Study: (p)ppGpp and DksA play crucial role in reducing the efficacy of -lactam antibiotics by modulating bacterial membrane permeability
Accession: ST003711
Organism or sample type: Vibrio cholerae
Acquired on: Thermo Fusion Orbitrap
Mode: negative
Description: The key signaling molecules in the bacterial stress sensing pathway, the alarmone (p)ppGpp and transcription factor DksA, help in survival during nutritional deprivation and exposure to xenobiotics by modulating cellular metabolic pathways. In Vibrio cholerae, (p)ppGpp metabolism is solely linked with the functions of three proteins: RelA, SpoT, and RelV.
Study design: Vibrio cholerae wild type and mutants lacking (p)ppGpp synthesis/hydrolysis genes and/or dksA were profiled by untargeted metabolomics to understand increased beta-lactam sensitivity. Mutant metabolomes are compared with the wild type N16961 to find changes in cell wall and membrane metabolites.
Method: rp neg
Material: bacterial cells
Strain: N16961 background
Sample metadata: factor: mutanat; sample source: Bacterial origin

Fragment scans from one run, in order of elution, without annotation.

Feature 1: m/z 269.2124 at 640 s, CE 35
[59.0135:100]|[269.2119:19]

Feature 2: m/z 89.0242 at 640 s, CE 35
[50.6546:17]|[54.8736:20]|[67.9266:19]|[68.4268:17]|[77.6956:17]|[77.7227:19]|[85.8789:18]|[89.0241:100]

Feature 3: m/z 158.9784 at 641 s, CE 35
[56.9201:7]|[64.9896:7]|[68.9952:21]|[86.8716:7]|[92.9124:7]|[102.9883:100]|[130.9833:73]

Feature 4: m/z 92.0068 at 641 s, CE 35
[57.0208:100]|[85.0997:77]|[86.9097:96]|[88.0040:88]

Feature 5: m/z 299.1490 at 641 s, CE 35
[53.9844:4]|[130.1111:4]|[142.0736:5]|[183.0115:11]|[184.0150:17]|[184.8766:5]|[185.0076:57]|[235.7896:6]|[299.1491:100]

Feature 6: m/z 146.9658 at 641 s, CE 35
[61.9880:100]

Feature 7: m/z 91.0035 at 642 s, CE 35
[52.4193:100]|[56.7537:91]|[82.6327:94]

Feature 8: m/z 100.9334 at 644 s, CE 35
[51.1433:89]|[60.5445:98]|[61.0686:96]|[84.3489:94]|[88.9430:97]|[96.8589:100]

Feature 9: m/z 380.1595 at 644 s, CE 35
[183.0118:13]|[184.0146:6]|[311.1683:30]|[312.1717:100]|[313.1615:6]

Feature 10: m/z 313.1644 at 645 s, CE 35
[183.0119:11]|[184.0152:14]|[185.0077:56]|[185.0166:9]|[186.0160:5]|[313.1654:100]

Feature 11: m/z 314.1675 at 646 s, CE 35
[183.0117:2]|[184.0153:4]|[185.0078:30]|[185.0166:6]|[186.0106:19]|[187.0188:2]|[314.1665:100]

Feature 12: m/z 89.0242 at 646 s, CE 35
[59.8348:15]|[62.8775:14]|[71.6956:14]|[71.7556:17]|[74.1133:14]|[89.0242:100]

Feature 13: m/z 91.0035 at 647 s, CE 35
[59.1797:98]|[61.0128:95]|[63.5731:100]|[64.6348:93]|[67.5943:99]|[67.6776:89]

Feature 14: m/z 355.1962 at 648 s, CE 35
[81.9527:6]|[96.9598:29]|[97.9591:3]|[98.9556:44]|[98.9639:8]|[124.9711:3]|[190.9922:4]|[204.9892:3]|[210.9982:6]|[231.0047:5]|[251.0110:2]|[266.9871:2]|[355.1953:100]

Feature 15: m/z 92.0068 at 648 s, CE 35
[59.0860:89]|[89.5092:100]

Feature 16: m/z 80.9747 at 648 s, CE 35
[56.5080:100]|[57.3656:81]|[63.5250:95]|[67.6463:88]|[73.7502:91]

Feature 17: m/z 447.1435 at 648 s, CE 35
[311.1684:100]|[312.1717:8]|[379.1561:5]

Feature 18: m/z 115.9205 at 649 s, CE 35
[59.8828:6]|[68.6230:5]|[71.8652:4]|[72.4337:5]|[82.0021:5]|[82.2385:5]|[99.9255:100]|[111.3911:5]|[115.9203:74]

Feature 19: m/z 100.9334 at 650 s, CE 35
[62.3620:76]|[62.5171:88]|[67.3583:77]|[67.6089:79]|[68.4113:100]|[71.7409:82]|[75.3721:82]|[78.7201:80]|[82.5570:89]|[87.4301:87]|[92.4585:86]

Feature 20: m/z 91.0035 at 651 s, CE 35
[53.0913:86]|[57.8960:91]|[58.9352:82]|[74.7533:93]|[79.4038:83]|[80.8104:72]|[82.6294:100]

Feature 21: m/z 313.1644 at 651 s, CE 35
[183.0119:9]|[184.0150:12]|[185.0078:52]|[185.0166:9]|[186.0157:14]|[186.0245:2]|[313.1652:100]

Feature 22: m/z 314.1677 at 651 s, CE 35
[74.8793:1]|[132.1557:2]|[184.0148:3]|[185.0076:26]|[185.0159:5]|[186.0095:14]|[187.0182:3]|[196.2088:2]|[242.0726:2]|[246.0080:2]|[314.1664:100]

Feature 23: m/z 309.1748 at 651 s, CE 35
[61.9878:3]|[79.9570:5]|[96.9598:62]|[204.9890:24]|[224.9952:7]|[309.1735:100]

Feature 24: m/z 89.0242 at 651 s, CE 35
[51.5005:12]|[57.0139:13]|[65.1496:13]|[71.7781:14]|[73.6376:13]|[77.8900:12]|[89.0241:100]

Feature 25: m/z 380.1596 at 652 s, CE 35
[149.9754:4]|[149.9910:5]|[150.0072:6]|[150.0147:4]|[183.0121:9]|[298.8013:4]|[311.1694:20]|[312.1717:100]|[313.1631:4]

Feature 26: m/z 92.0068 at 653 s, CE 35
[50.0844:80]|[54.0965:92]|[55.5071:100]|[60.2109:87]|[60.6020:100]|[83.6990:84]

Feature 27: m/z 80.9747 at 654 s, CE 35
[50.6432:89]|[56.3343:100]|[62.7934:90]|[66.1591:90]|[68.2393:96]|[76.7841:91]

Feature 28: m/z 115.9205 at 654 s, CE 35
[55.8979:6]|[73.8771:5]|[99.9255:100]|[115.9203:81]

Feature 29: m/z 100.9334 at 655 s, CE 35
[51.9312:86]|[52.4189:83]|[57.3280:100]|[60.1818:98]|[65.3783:86]|[71.2517:88]|[78.8681:94]|[82.5283:81]|[92.8809:81]

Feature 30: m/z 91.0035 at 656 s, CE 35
[51.1236:86]|[51.9648:84]|[56.2960:90]|[56.3527:80]|[57.1804:100]|[74.2449:87]|[83.7151:83]
